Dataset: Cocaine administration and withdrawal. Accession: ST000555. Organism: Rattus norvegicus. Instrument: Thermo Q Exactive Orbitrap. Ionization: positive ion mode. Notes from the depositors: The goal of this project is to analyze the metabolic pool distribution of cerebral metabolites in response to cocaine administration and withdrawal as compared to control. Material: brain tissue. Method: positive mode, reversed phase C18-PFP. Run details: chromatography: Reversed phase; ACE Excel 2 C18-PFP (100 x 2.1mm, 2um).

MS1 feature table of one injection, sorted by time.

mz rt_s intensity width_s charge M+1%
228.1 247 3.7e4 5 - -
360.3 247 3.6e4 2 - -
867.2 247 3.6e4 3 - -
959.9 247 3.0e4 7 - -
643.6 247 1.5e5 3 - -
435.1 247 1.4e5 2 - -
847.5 247 1.1e5 3 1 78
818.3 247 6.0e4 2 - -
855.6 247 5.2e4 4 - -
863.7 247 4.4e4 3 - -
977.3 247 4.1e4 5 - -
923.7 247 4.1e4 4 - -
634.8 247 3.2e4 2 - -
857.6 247 3.2e4 3 - -
883.8 247 2.9e4 3 - -
848.0 248 1.4e5 3 1 36
914.6 248 1.4e5 3 1 87
930.1 248 8.0e4 3 - -
644.1 248 7.2e4 3 - -
928.8 248 5.7e4 3 - -
858.3 248 5.6e4 3 - -
750.8 248 4.8e4 3 1 67
947.9 248 4.6e4 3 - -
853.7 248 4.4e4 5 - -
889.6 248 4.3e4 4 1 76
854.6 248 4.1e4 3 - -
862.8 248 4.1e4 3 - -
860.0 248 3.4e4 4 - -
941.1 248 3.1e4 4 - -
833.4 248 3.0e4 4 - -
961.9 248 2.9e4 5 - -
926.4 248 1.1e5 3 1 91
910.3 248 1.1e5 2 - -
813.3 248 9.1e4 3 1 39
913.1 248 9.0e4 3 - -
996.4 248 6.0e4 3 - -
956.2 248 4.9e4 4 - -
923.3 248 4.4e4 3 1 46
812.5 248 4.3e4 3 - -
925.7 248 3.5e4 8 - -
891.5 248 3.4e4 7 - -
910.9 248 3.4e4 4 - -
987.1 248 3.2e4 2 - -
975.7 248 1.2e5 3 - -
812.9 248 1.1e5 3 - -
989.6 248 9.1e4 3 1 56
989.2 248 9.0e4 3 - -
895.1 248 8.6e4 3 - -
894.2 248 7.2e4 5 - -
921.1 248 7.1e4 3 1 43
997.0 248 6.8e4 2 1 31
929.4 248 6.1e4 3 - -
818.7 248 6.0e4 3 1 42
887.9 248 5.0e4 7 1 76
851.7 248 4.7e4 6 - -
983.6 248 4.0e4 3 - -
893.4 248 3.8e4 3 - -
980.4 248 3.1e4 3 - -
665.5 249 1.3e5 2 1 32
894.7 249 1.0e5 3 1 40
840.4 249 9.1e4 2 - -
450.3 249 7.3e4 3 - -
907.7 249 6.3e4 3 - -
445.0 249 5.3e4 3 1 39
899.4 249 4.9e4 3 - -
994.3 249 4.8e4 4 1 95
983.0 249 4.7e4 3 - -
346.3 249 4.6e4 4 - -
903.4 249 4.4e4 3 1 55
451.3 249 4.2e4 3 - -
829.4 249 4.0e4 5 - -
444.0 249 3.7e4 2 - -
438.1 249 3.4e4 3 - -
426.3 249 1.2e5 3 1 22
892.2 249 4.1e4 2 - -
835.5 249 3.9e4 5 - -
347.3 249 3.8e4 2 - -
956.9 249 3.3e4 3 - -
998.9 249 3.1e4 2 - -
657.2 249 3.0e4 3 - -
960.8 250 3.9e4 3 - -
834.6 250 3.6e4 6 - -
316.1 250 3.6e4 2 - -
687.7 251 1.5e5 2 - -
942.4 251 9.3e4 4 - -
466.1 251 6.9e4 2 - -
458.7 251 6.8e4 3 - -
459.7 251 5.3e4 2 1 37
785.6 251 5.2e4 3 - -
447.3 251 3.2e4 2 1 39
362.1 251 3.0e4 2 - -
224.2 251 5.8e4 3 - -
995.7 251 4.6e4 3 - -
206.4 251 3.8e4 9 - -
816.8 251 3.1e4 3 - -
943.0 252 8.9e4 4 1 26
827.3 252 8.4e4 3 1 67
810.5 252 7.3e4 2 - -
95.4 252 6.4e4 6 - -
830.4 252 3.5e4 5 - -
